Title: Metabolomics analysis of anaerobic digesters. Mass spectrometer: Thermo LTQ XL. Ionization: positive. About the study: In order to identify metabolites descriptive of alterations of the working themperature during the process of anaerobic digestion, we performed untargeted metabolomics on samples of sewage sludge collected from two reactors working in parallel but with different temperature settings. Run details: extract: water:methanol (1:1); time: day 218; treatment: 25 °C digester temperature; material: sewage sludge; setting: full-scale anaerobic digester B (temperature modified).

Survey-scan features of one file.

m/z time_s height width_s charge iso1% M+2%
190.012 406 2.7e4 11 - - -
290.085 406 2.0e4 11 - - -
472.186 406 1.6e4 16 - - -
497.234 406 8.5e3 16 - - -
267.172 406 8.1e3 25 - - -
326.157 407 1.7e4 12 - - -
81.988 407 9.9e3 6 - - -
344.167 407 9.8e3 14 - - -
69.044 408 5.8e4 10 - - -
164.113 408 2.6e4 23 - - -
290.274 408 1.7e4 5 - - -
268.099 408 1.2e4 5 - - -
326.378 408 1.2e4 11 - - -
388.254 408 8.4e3 15 - - -
244.092 409 2.2e5 15 1 7 -
487.177 409 2.8e4 9 - - -
302.269 409 1.5e4 7 - - -
290.259 409 1.3e4 9 - - -
81.044 409 1.2e4 14 - - -
529.198 409 9.1e3 31 - - -
165.109 410 7.1e4 9 - - -
282.048 411 2.1e4 14 - - -
355.136 411 1.1e4 15 - - -
406.202 412 1.7e5 22 1 28 4
124.087 412 1.4e4 8 - - -
274.237 412 1.4e4 5 - - -
114.091 412 1.9e4 19 - - -
192.141 412 1.8e4 15 - - -
242.236 413 8.2e3 30 - - -
274.252 414 3.2e4 14 - - -
274.295 414 2.6e4 15 - - -
325.072 414 1.3e4 9 - - -
275.271 415 3.1e4 4 - - -
274.257 415 2.9e4 10 - - -
60.044 416 2.8e5 4 - - -
300.289 416 9.4e4 7 1 17 -
274.238 416 2.3e4 6 - - -
274.247 416 1.6e4 13 - - -
274.231 416 1.1e4 14 - - -
609.176 416 8.2e3 9 - - -
286.119 417 2.7e4 12 - - -
358.342 417 2.4e4 5 - - -
304.300 417 1.5e4 11 - - -
274.304 417 1.4e4 6 - - -
275.267 417 9.2e3 6 - - -
262.237 418 2.1e4 11 - - -
274.249 418 1.8e4 12 - - -
256.257 419 1.3e4 7 - - -
275.271 420 4.6e4 4 - - -
272.258 420 1.5e5 8 1 17 29
330.311 420 3.3e4 8 1 21 -
274.279 421 1.5e5 14 1 16 84
274.283 421 7.6e4 12 - - -
520.332 421 2.2e4 13 - - -
458.347 421 1.1e4 31 - - -
112.888 421 9.7e3 11 - - -
316.321 421 9.2e3 6 - - -
101.071 422 2.6e5 9 - - -
274.292 422 2.6e4 9 - - -
164.116 422 1.0e4 8 - - -
286.150 422 8.1e3 11 - - -
242.284 423 3.0e5 14 1 11 -
60.044 423 3.0e5 7 - - -
274.208 423 1.7e4 12 - - -
274.339 423 1.5e4 17 - - -
274.313 423 1.1e4 10 - - -
114.091 423 1.1e4 7 - - -
330.336 424 3.1e4 25 - - -
258.243 424 1.6e4 9 - - -
274.243 424 1.5e4 7 - - -
118.086 425 4.2e4 79 - - -
358.368 425 3.0e4 30 - - -
111.066 425 2.5e4 32 - - -
373.351 425 8.5e3 6 - - -
284.099 426 2.3e5 13 1 8 -
322.055 426 5.7e4 13 - - -
176.139 426 1.9e4 15 - - -
368.425 426 1.8e4 12 - - -
356.352 426 1.5e4 25 - - -
303.308 426 1.3e4 22 - - -
306.081 426 1.2e4 17 - - -
165.109 427 1.1e5 13 - - -
328.321 427 2.3e4 26 - - -
204.141 427 1.0e4 30 - - -
150.094 427 9.0e3 20 - - -
526.431 427 8.9e3 16 - - -
371.265 428 1.5e4 8 - - -
260.222 428 1.2e4 26 - - -
313.154 428 9.5e3 11 - - -
88.075 429 1.6e5 24 - - -
246.243 429 1.4e5 14 1 19 -
74.096 429 1.2e5 50 - - -
164.116 429 1.7e4 7 - - -
164.103 429 1.6e4 36 - - -
362.326 429 1.3e4 15 - - -
212.118 429 9.8e3 18 - - -
302.305 429 6.0e4 21 - - -
372.347 429 2.2e4 15 - - -
344.167 429 2.0e4 9 - - -
234.206 429 1.9e4 7 - - -
429.318 429 1.5e4 12 - - -
609.175 429 1.2e4 19 - - -
331.340 429 1.0e4 10 - - -
391.284 429 7.7e3 21 - - -
390.357 430 3.1e4 20 - - -
136.940 430 1.2e4 20 - - -
344.316 431 1.1e4 18 - - -
409.221 431 7.8e3 12 - - -
262.201 432 1.8e4 12 - - -
258.278 432 1.5e4 15 - - -
370.331 433 2.7e4 17 - - -
325.072 433 1.4e4 18 - - -
158.153 433 1.0e4 19 - - -
212.086 434 1.1e4 16 - - -
289.112 434 7.9e3 14 - - -
244.263 435 1.1e5 7 1 18 -
288.253 436 2.1e5 15 1 13 -
218.211 436 1.4e5 12 1 11 -
286.105 436 1.6e4 8 - - -
326.067 436 1.5e4 13 - - -
164.106 437 4.3e4 12 - - -
564.357 437 2.0e4 14 - - -
260.258 437 1.8e4 9 - - -
679.491 437 1.0e4 5 - - -
267.172 437 7.9e3 11 - - -
178.125 438 1.2e4 18 - - -
164.140 438 1.1e4 29 - - -
146.099 438 7.8e3 11 - - -
60.044 438 3.8e5 4 - - -
268.097 438 3.2e4 24 - - -
359.241 438 2.8e4 9 - - -
359.221 438 2.6e4 6 - - -
482.404 438 1.1e4 4 - - -
246.206 439 1.8e5 24 - - -
164.103 439 2.3e4 17 - - -
325.072 439 2.1e4 9 - - -
286.122 439 1.5e4 10 - - -
314.269 439 1.1e4 12 - - -
214.253 439 9.2e3 15 - - -
302.269 440 1.3e4 12 - - -
120.966 440 1.0e4 44 - - -
334.295 441 1.3e5 7 1 21 -
118.086 441 2.5e4 21 - - -
200.237 441 2.4e4 8 - - -
164.079 441 1.1e4 29 - - -
378.238 441 1.1e4 9 - - -
60.044 442 3.5e5 12 - - -
186.221 442 6.4e4 7 - - -
359.222 442 2.2e4 10 - - -
166.113 443 1.4e4 17 - - -
112.895 443 1.3e4 24 - - -
164.117 444 1.7e4 11 - - -
274.237 446 1.8e4 33 - - -
114.091 446 1.8e4 19 - - -
197.165 446 1.1e4 10 - - -
124.095 446 9.9e3 13 - - -
608.384 447 1.6e4 20 - - -
652.412 447 1.1e4 11 - - -
359.242 449 4.3e4 8 - - -
178.125 449 1.8e4 12 - - -
202.216 450 1.7e4 7 - - -
501.786 450 1.5e4 14 2 91 -
306.264 450 1.3e4 25 - - -
81.988 451 1.7e4 29 - - -
391.284 451 1.1e4 7 - - -
191.129 451 1.0e4 8 - - -
83.060 451 9.0e3 10 - - -
74.096 452 8.7e4 11 - - -
326.067 452 1.5e4 16 - - -
398.001 452 9.1e3 11 - - -
279.170 453 4.3e4 21 - - -
60.044 454 3.6e5 19 - - -
553.208 454 1.5e4 8 - - -
363.227 454 1.1e4 6 - - -
359.223 454 7.8e4 11 2 25 -
359.221 454 5.6e4 10 2 35 -
164.106 454 5.1e4 10 - - -
298.186 454 1.8e4 15 - - -
359.430 454 1.1e4 11 - - -
286.106 455 2.6e4 22 - - -
359.743 455 2.2e4 6 - - -
319.115 455 2.1e4 19 - - -
719.476 456 3.3e4 6 - - -
719.463 456 2.2e4 27 1 64 -
701.467 456 1.7e4 6 - - -
701.516 456 1.7e4 6 - - -
286.122 456 1.6e4 13 - - -
399.358 456 1.1e4 5 - - -
340.259 457 2.9e5 9 2 37 -
146.093 457 2.3e4 13 - - -
146.094 457 1.5e4 12 - - -
289.113 457 1.4e4 52 - - -
571.220 457 1.4e4 11 - - -
738.568 458 6.4e4 27 1 25 -
359.245 458 3.1e4 8 - - -
269.102 458 1.3e4 10 - - -
698.486 459 8.5e4 10 2 83 -
114.091 459 2.8e4 18 - - -
358.270 459 2.7e4 11 - - -
265.154 459 1.8e4 12 - - -
